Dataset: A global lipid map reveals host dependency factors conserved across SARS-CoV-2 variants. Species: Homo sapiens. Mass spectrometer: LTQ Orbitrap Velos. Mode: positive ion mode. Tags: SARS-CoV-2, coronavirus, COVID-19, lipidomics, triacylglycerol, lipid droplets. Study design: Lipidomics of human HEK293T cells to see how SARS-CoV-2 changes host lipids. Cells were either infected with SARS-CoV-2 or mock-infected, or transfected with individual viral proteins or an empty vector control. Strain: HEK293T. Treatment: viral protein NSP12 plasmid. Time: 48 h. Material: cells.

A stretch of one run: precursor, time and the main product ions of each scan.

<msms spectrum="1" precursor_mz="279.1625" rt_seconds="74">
<moz>93.8606 109.0251 122.1553 196.9285 203.7924 219.2132 220.9726 237.8934</moz>
<relInt>54 60 63 100 52 58 98 59</relInt>
</msms>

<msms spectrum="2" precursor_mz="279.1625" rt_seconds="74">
<moz>97.0152 131.1353 149.1349 163.2001 173.2015 195.1363 205.1780 221.1609 223.1794 261.1975</moz>
<relInt>7 5 39 11 7 4 100 23 5 36</relInt>
</msms>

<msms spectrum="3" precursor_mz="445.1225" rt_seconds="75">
<moz>287.3179 341.1881 362.4373 363.0649 377.0172 413.4124 426.5202 427.4005 428.2770 429.1686</moz>
<relInt>8 31 7 7 7 8 7 7 10 100</relInt>
</msms>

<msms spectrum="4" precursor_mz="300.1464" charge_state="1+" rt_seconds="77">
<moz>99.1107 106.1451 173.0060 225.1222 240.0893 266.2500 267.2381 269.2672 282.3028 283.2828</moz>
<relInt>13 14 31 13 49 12 13 24 75 100</relInt>
</msms>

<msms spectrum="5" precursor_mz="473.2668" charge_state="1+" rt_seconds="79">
<moz>353.1108 355.2324 357.2526 357.9264 391.2108 397.6815 408.8460 413.6950 415.1467 456.3551</moz>
<relInt>25 31 30 16 14 10 19 26 100 16</relInt>
</msms>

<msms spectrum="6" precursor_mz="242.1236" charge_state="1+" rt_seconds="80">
<moz>81.0250 179.2056 182.2147 207.1927 214.2729</moz>
<relInt>35 37 43 59 100</relInt>
</msms>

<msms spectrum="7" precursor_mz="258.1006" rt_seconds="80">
<moz>94.9834 131.9914 147.8394 219.8945 230.8339 256.0308 258.0972</moz>
<relInt>2 2 2 2 2 2 100</relInt>
</msms>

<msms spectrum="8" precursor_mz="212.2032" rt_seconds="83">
<moz>100.0062 126.1374 136.1295 140.1294 170.1640 180.1154 195.2133</moz>
<relInt>33 7 100 71 30 37 29</relInt>
</msms>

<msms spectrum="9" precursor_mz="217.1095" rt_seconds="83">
<moz>80.9758 111.1308 129.0288 143.0337 147.1834 155.1174 158.0327 173.0975 199.1786</moz>
<relInt>3 16 11 7 7 100 23 66 41</relInt>
</msms>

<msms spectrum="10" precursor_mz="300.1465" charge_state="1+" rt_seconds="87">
<moz>108.0316 199.0832 214.0929 240.0099 253.2541 254.1477 256.0838 259.1397 280.2529 283.3058</moz>
<relInt>4 9 20 12 7 13 17 12 11 100</relInt>
</msms>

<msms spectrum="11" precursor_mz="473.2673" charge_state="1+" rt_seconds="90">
<moz>357.1761 368.3509 387.8678 391.0122 399.1453 400.9245 404.9361 413.1227 414.3472 415.1964</moz>
<relInt>36 41 39 57 60 82 73 43 42 100</relInt>
</msms>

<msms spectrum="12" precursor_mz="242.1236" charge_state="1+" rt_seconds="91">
<moz>142.0374 155.9834 182.0980 196.0750 201.0382 225.2409</moz>
<relInt>4 7 15 12 22 100</relInt>
</msms>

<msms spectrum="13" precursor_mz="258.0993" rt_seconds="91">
<moz>90.0712 162.1054 212.8425 258.0971</moz>
<relInt>1 2 2 100</relInt>
</msms>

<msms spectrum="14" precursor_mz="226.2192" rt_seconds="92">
<moz>84.0605 109.0918 136.1267 138.1701 139.1730 150.1525 152.1481 184.1740 192.1652 211.2378</moz>
<relInt>10 17 25 57 14 92 100 30 18 10</relInt>
</msms>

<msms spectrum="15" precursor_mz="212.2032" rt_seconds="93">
<moz>72.1064 88.1134 152.1883 180.1105 194.2281</moz>
<relInt>100 6 60 52 69</relInt>
</msms>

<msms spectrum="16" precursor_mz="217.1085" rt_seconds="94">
<moz>129.1000 131.1150 143.1542 155.0996 172.0995 173.1631 199.2264</moz>
<relInt>32 10 5 93 8 100 76</relInt>
</msms>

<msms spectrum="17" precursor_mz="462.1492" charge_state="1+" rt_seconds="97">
<moz>133.1604 328.0934 336.9858 342.3647 379.2500 380.2309 402.4109 432.9514 441.6705 445.2387</moz>
<relInt>5 4 5 10 6 8 7 5 7 100</relInt>
</msms>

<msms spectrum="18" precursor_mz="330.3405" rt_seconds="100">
<moz>125.9336 165.0413 174.0406 174.1527 182.8250 186.0591 269.2662 330.3381</moz>
<relInt>1 1 1 1 1 1 1 100</relInt>
</msms>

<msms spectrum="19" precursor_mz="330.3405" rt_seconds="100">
<moz>175.0075 245.0247 248.0080 252.0887 253.0052 253.8869 268.3377 269.2401 312.3489 313.3755</moz>
<relInt>22 24 34 27 29 65 39 83 70 100</relInt>
</msms>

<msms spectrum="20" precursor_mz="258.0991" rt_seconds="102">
<moz>102.9472 146.8710 158.0830 186.8132 203.2251 206.2065 224.8015 258.0972</moz>
<relInt>2 2 2 2 2 2 2 100</relInt>
</msms>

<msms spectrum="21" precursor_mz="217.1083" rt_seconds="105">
<moz>109.0063 155.1392 158.0465 159.1693 161.1756 173.1378 199.2182</moz>
<relInt>5 100 13 4 3 69 46</relInt>
</msms>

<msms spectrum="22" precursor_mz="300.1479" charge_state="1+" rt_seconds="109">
<moz>99.1002 124.0978 238.3032 268.2704 269.2852 270.2021 280.3089 283.2750</moz>
<relInt>19 7 5 100 12 5 11 71</relInt>
</msms>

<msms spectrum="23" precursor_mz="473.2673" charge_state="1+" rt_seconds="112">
<moz>327.2101 357.0554 359.9621 371.3063 388.2739 389.0188 391.1682 414.9342 429.5166 456.4369</moz>
<relInt>33 31 26 31 35 35 100 42 36 88</relInt>
</msms>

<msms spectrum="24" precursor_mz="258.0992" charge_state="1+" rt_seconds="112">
<moz>158.0560 249.8087 258.0974</moz>
<relInt>2 2 100</relInt>
</msms>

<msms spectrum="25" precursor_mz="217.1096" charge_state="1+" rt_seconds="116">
<moz>71.0102 95.1065 119.1525 155.0577 158.0416 173.1261 199.1736</moz>
<relInt>14 7 7 45 6 100 61</relInt>
</msms>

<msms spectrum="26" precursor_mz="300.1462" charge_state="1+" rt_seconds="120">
<moz>99.0556 196.2388 225.2731 227.2764 240.2443 268.2995 272.3243 273.7308 282.1976 283.2718</moz>
<relInt>23 16 9 17 13 68 23 7 78 100</relInt>
</msms>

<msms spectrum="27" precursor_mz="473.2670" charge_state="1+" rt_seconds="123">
<moz>341.2975 345.2107 372.1259 390.9659 399.6872 409.4082 410.4187 428.9746 453.6809 455.0666</moz>
<relInt>33 77 29 100 38 45 32 30 78 90</relInt>
</msms>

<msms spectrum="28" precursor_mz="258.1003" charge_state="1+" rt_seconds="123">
<moz>105.9386 122.8445 224.8932 258.0970</moz>
<relInt>2 2 2 100</relInt>
</msms>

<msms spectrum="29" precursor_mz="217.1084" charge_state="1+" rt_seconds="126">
<moz>83.0822 109.1468 143.1479 155.1651 158.1344 173.1697 175.9828 199.1812</moz>
<relInt>10 4 9 100 9 83 4 90</relInt>
</msms>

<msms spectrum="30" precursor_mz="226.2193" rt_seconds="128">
<moz>138.1660 140.1767 150.1571 167.2094 193.2086 194.2298 198.2155 208.2204 209.2396</moz>
<relInt>21 26 5 20 47 15 20 73 100</relInt>
</msms>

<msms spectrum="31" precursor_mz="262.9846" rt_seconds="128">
<moz>104.9992 132.1671 175.0687 203.1545 219.2529 245.2269 246.2310</moz>
<relInt>48 13 23 36 33 100 26</relInt>
</msms>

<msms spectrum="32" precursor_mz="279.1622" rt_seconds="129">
<moz>149.0740 153.1603 167.1529 205.1097 209.2434 221.1526 233.0653 243.0337 251.2049 261.3114</moz>
<relInt>37 13 15 100 15 31 13 26 17 40</relInt>
</msms>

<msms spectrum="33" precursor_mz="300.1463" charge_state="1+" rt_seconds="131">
<moz>94.9838 157.0291 199.2200 222.2591 223.2486 241.3015 244.2284 268.2782 272.2795 283.3218</moz>
<relInt>12 5 31 32 17 13 11 100 10 98</relInt>
</msms>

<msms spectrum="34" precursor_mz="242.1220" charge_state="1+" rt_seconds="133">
<moz>103.1265 122.9602 142.1106 157.9230 197.1798 200.9763 206.1266 207.1995 224.2846 225.1867</moz>
<relInt>7 5 6 3 4 3 3 20 72 100</relInt>
</msms>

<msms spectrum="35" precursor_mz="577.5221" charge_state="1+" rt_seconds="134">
<moz>135.0668 237.2878 239.1577 265.2974 321.3835 559.7021 560.4365 564.1832 565.6489 568.9196</moz>
<relInt>29 32 50 100 42 35 85 34 37 83</relInt>
</msms>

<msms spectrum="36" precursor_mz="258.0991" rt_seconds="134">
<moz>103.0793 107.0614 155.8029 194.0851 199.2502 205.0674 209.2052 258.0976</moz>
<relInt>1 1 1 1 1 1 1 100</relInt>
</msms>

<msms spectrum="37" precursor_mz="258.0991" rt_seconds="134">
<moz>148.1821 184.0828 198.1689 208.1803 216.9156 225.7844 240.1709 240.8932</moz>
<relInt>41 36 75 19 64 12 100 13</relInt>
</msms>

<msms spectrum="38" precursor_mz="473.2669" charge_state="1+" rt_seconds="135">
<moz>131.0741 286.9881 327.3595 357.0434 371.2490 385.2924 415.1922 427.7710 454.9954 456.3363</moz>
<relInt>11 14 16 100 12 21 42 15 46 35</relInt>
</msms>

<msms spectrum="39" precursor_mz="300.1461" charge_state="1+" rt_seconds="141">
<moz>247.2528 268.3104 281.2630 283.2336</moz>
<relInt>4 18 6 100</relInt>
</msms>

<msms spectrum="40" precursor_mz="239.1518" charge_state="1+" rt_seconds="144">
<moz>99.9104 133.0866 151.0979 156.0122 177.1135 193.8372 195.1241 209.1071 225.0407 239.1513</moz>
<relInt>5 100 11 6 10 4 7 5 5 17</relInt>
</msms>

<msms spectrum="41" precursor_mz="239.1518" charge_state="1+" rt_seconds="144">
<moz>89.0443 102.1384 133.0394 151.1188 177.0886 195.1738 203.2085 221.1581</moz>
<relInt>38 7 100 11 41 9 3 12</relInt>
</msms>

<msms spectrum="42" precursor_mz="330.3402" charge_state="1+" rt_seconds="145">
<moz>175.1838 195.1615 234.2352 251.1312 254.1053 263.1106 294.9953 298.2310 298.8799 313.2485</moz>
<relInt>6 4 6 5 5 100 8 13 5 37</relInt>
</msms>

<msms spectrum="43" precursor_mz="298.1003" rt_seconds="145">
<moz>133.1473 136.0132 162.9819 165.1299 226.1762 253.2587 254.1917 263.2519 280.1682 281.1905</moz>
<relInt>3 100 10 5 3 3 5 10 35 14</relInt>
</msms>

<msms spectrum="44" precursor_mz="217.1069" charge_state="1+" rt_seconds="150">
<moz>59.0761 83.1145 111.0631 147.1728 155.0476 157.1218 159.1511 173.1554 189.2439 199.1603</moz>
<relInt>7 5 11 14 65 5 11 100 26 47</relInt>
</msms>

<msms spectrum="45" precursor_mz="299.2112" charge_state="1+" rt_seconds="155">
<moz>155.1740 198.1683 199.1547 238.2805 241.0811 263.1237 267.2404 268.2852 281.2538 282.2539</moz>
<relInt>19 100 11 5 4 7 8 12 9 5</relInt>
</msms>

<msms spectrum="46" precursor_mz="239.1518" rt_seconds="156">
<moz>89.1134 133.0054 151.0361 177.1665 195.1578 221.1344 222.2178</moz>
<relInt>20 100 7 27 9 10 4</relInt>
</msms>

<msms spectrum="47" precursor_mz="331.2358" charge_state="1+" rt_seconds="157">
<moz>185.1109 187.1322 199.1217 256.1816</moz>
<relInt>100 9 21 11</relInt>
</msms>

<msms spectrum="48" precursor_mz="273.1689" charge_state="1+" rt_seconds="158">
<moz>121.1246 148.0247 157.1348 161.1701 181.0170 191.0228 199.1082 225.2075 229.1257 241.2350</moz>
<relInt>26 11 56 33 20 28 35 30 18 100</relInt>
</msms>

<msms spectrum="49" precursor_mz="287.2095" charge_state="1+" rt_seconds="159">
<moz>171.1825 203.2591 213.2566 251.2628 255.3086 259.2327 269.3215 270.1741</moz>
<relInt>8 7 4 6 100 9 26 7</relInt>
</msms>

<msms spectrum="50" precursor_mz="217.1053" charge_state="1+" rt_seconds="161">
<moz>84.0822 130.0959 131.0954 142.0750 143.0670 155.0706 159.1532 173.0752 186.1516 199.1141</moz>
<relInt>21 12 10 15 16 30 19 33 12 100</relInt>
</msms>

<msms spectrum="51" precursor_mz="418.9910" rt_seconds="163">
<moz>90.9768 104.9928 134.1622 172.9806 186.9964 254.9829 260.9615 269.0012</moz>
<relInt>5 64 4 24 100 13 3 11</relInt>
</msms>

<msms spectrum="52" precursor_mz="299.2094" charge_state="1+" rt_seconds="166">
<moz>155.1525 198.1631 210.2144 217.1204 255.1214 256.2800 267.2859 279.3474 281.3083 282.3143</moz>
<relInt>13 100 5 3 8 21 11 3 8 7</relInt>
</msms>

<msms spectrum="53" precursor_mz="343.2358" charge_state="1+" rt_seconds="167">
<moz>199.2107 201.1368 282.2391 283.2217</moz>
<relInt>13 100 21 4</relInt>
</msms>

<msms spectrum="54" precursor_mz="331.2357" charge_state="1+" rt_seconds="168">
<moz>185.1643 187.1843 199.2075 256.2833</moz>
<relInt>100 10 20 11</relInt>
</msms>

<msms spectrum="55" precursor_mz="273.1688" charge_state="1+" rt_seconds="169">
<moz>99.1317 128.9981 161.2086 163.1926 193.1825 212.2128 213.1835 229.2847 255.1187 255.9728</moz>
<relInt>21 23 7 14 14 15 27 27 100 38</relInt>
</msms>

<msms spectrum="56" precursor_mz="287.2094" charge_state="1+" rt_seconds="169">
<moz>118.0628 121.0275 165.0826 177.0248 188.1642 215.1761 227.1930 229.1512 241.0053 270.1922</moz>
<relInt>39 36 35 100 49 36 51 33 44 32</relInt>
</msms>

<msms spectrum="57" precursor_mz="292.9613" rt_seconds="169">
<moz>128.9541</moz>
<relInt>100</relInt>
</msms>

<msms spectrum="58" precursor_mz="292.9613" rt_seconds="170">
<moz>101.1259 106.1301 128.9900 136.1058 153.1731 159.2033 237.2505 247.2710 275.2514 276.2594</moz>
<relInt>41 9 100 10 7 6 11 19 31 9</relInt>
</msms>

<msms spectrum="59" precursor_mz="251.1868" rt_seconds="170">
<moz>110.8684 117.0917 119.1505 125.8662 128.9540 151.9072 198.0793 222.9100 225.1216 225.9590</moz>
<relInt>4 9 4 3 100 4 4 5 4 4</relInt>
</msms>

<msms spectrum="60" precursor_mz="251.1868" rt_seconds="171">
<moz>66.9935 117.1460 129.0278 145.0975 175.2015 178.1979 181.1789 187.2370 193.2330 233.2287</moz>
<relInt>8 63 25 8 100 6 3 6 13 49</relInt>
</msms>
